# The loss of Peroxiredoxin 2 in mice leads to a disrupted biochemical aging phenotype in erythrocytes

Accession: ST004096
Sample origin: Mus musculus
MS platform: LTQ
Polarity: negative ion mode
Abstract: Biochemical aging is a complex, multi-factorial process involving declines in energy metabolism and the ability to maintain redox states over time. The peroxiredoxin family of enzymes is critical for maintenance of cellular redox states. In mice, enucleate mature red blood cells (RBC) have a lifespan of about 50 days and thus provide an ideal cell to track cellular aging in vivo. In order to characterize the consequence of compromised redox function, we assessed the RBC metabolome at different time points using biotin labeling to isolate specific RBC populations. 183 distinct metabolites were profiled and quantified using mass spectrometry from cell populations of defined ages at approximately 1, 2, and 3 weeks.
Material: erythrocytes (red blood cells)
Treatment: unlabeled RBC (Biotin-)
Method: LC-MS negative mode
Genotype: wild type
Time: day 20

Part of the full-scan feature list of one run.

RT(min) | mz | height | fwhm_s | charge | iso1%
1.13 | 338.1 | 4.0e3 | 4 | 1 | 32
1.13 | 662.9 | 1.1e3 | 2 | 1 | 69
1.14 | 334.7 | 1.3e3 | 5 | - | -
1.15 | 316.7 | 1.4e3 | 6 | - | -
1.15 | 266.6 | 1.1e3 | 2 | - | -
1.16 | 423.0 | 1.5e3 | 3 | - | -
1.17 | 344.5 | 9.3e2 | 4 | - | -
1.17 | 533.0 | 1.1e3 | 2 | - | -
1.18 | 244.8 | 2.9e3 | 5 | - | -
1.18 | 360.2 | 2.4e3 | 2 | 1 | 16
1.18 | 328.7 | 1.0e3 | 7 | - | -
1.18 | 312.3 | 9.8e2 | 7 | - | -
1.19 | 378.1 | 2.0e3 | 3 | 1 | 28
1.20 | 226.1 | 1.0e3 | 7 | - | -
1.21 | 160.3 | 1.9e3 | 6 | - | -
1.22 | 355.1 | 1.2e3 | 3 | - | -
1.22 | 252.2 | 9.5e2 | 11 | - | -
1.23 | 624.8 | 1.0e3 | 2 | - | -
1.24 | 320.4 | 2.3e3 | 3 | 1 | 28
1.24 | 351.3 | 1.1e3 | 4 | - | -
1.24 | 303.9 | 1.9e3 | 2 | - | -
1.25 | 330.5 | 1.4e3 | 6 | - | -
1.25 | 293.2 | 1.2e3 | 3 | - | -
1.26 | 235.1 | 1.7e3 | 2 | - | -
1.26 | 270.4 | 1.4e3 | 6 | - | -
1.26 | 316.4 | 1.0e3 | 4 | - | -
1.26 | 439.0 | 1.0e3 | 2 | - | -
1.27 | 326.1 | 2.2e3 | 3 | - | -
1.27 | 120.4 | 3.6e3 | 8 | - | -
1.27 | 226.2 | 1.0e3 | 8 | - | -
1.28 | 174.2 | 1.3e3 | 7 | - | -
1.28 | 566.2 | 1.2e3 | 5 | - | -
1.29 | 181.1 | 4.6e3 | 5 | - | -
1.29 | 396.8 | 2.2e3 | 3 | - | -
1.29 | 455.1 | 1.3e3 | 2 | 1 | 40
1.29 | 533.0 | 1.0e3 | 3 | - | -
1.30 | 748.2 | 2.1e3 | 4 | 1 | 36
1.30 | 696.3 | 1.1e3 | 1 | - | -
1.30 | 295.3 | 1.0e3 | 8 | - | -
1.31 | 282.5 | 2.3e3 | 4 | - | -
1.31 | 373.5 | 1.4e3 | 2 | - | -
1.31 | 244.2 | 1.5e3 | 7 | - | -
1.31 | 534.1 | 9.2e2 | 2 | - | -
1.32 | 274.2 | 7.5e3 | 2 | 1 | 25
1.32 | 683.9 | 9.8e2 | 2 | 1 | 48
1.33 | 760.0 | 1.2e3 | 2 | - | -
1.33 | 510.2 | 9.5e2 | 2 | 1 | 25
1.34 | 236.1 | 2.2e3 | 2 | - | -
1.34 | 142.2 | 1.7e3 | 17 | - | -
1.34 | 326.2 | 2.1e3 | 2 | - | -
1.34 | 360.0 | 1.2e3 | 3 | 1 | 32
1.37 | 278.0 | 4.7e3 | 2 | - | -
1.37 | 309.2 | 1.9e3 | 2 | 1 | 33
1.38 | 222.9 | 5.9e3 | 2 | - | -
1.38 | 144.3 | 4.0e3 | 29 | - | -
1.38 | 466.0 | 3.3e3 | 2 | - | -
1.38 | 243.2 | 3.2e3 | 2 | - | -
1.38 | 242.3 | 1.4e3 | 3 | - | -
1.38 | 246.3 | 1.2e3 | 5 | - | -
1.39 | 402.3 | 2.5e3 | 2 | 1 | 35
1.39 | 388.9 | 1.0e3 | 2 | - | -
1.40 | 217.0 | 2.9e3 | 4 | - | -
1.40 | 351.5 | 1.6e3 | 4 | - | -
1.41 | 166.1 | 5.1e3 | 6 | - | -
1.41 | 267.1 | 5.1e3 | 3 | - | -
1.41 | 178.3 | 5.0e3 | 3 | - | -
1.41 | 670.1 | 3.7e3 | 2 | 1 | 40
1.41 | 375.2 | 2.1e3 | 2 | - | -
1.41 | 289.2 | 1.6e3 | 2 | - | -
1.41 | 320.6 | 1.1e3 | 2 | - | -
1.41 | 390.1 | 1.0e3 | 2 | 1 | 27
1.41 | 130.3 | 6.7e3 | 2 | - | -
1.41 | 194.2 | 4.3e3 | 4 | - | -
1.41 | 193.0 | 2.4e3 | 4 | - | -
1.41 | 222.5 | 1.9e3 | 5 | - | -
1.42 | 407.0 | 2.3e3 | 1 | - | -
1.42 | 316.7 | 1.6e3 | 6 | - | -
1.42 | 376.1 | 9.8e2 | 3 | - | -
1.43 | 270.1 | 2.0e3 | 4 | - | -
1.43 | 271.2 | 1.5e3 | 4 | - | -
1.43 | 459.0 | 1.3e3 | 2 | 1 | 23
1.43 | 202.2 | 1.1e3 | 6 | - | -
1.44 | 207.1 | 3.4e3 | 2 | - | -
1.46 | 377.0 | 8.4e3 | 2 | 1 | 24
1.46 | 330.0 | 3.8e3 | 3 | - | -
1.46 | 264.2 | 1.1e3 | 5 | - | -
1.46 | 285.2 | 9.5e2 | 3 | - | -
1.47 | 224.1 | 5.7e3 | 2 | - | -
1.47 | 350.1 | 9.5e2 | 6 | - | -
1.47 | 398.3 | 9.4e2 | 2 | - | -
1.47 | 314.7 | 9.2e2 | 6 | - | -
1.47 | 238.1 | 1.3e3 | 3 | - | -
1.48 | 176.1 | 1.7e3 | 41 | - | -
1.50 | 266.5 | 1.1e3 | 2 | - | -
1.50 | 244.8 | 2.6e3 | 26 | - | -
1.50 | 261.1 | 2.0e3 | 6 | - | -
1.50 | 216.5 | 9.5e2 | 4 | - | -
1.52 | 228.1 | 3.3e3 | 3 | - | -
1.53 | 302.2 | 2.6e3 | 2 | - | -
1.53 | 242.1 | 2.1e3 | 3 | - | -
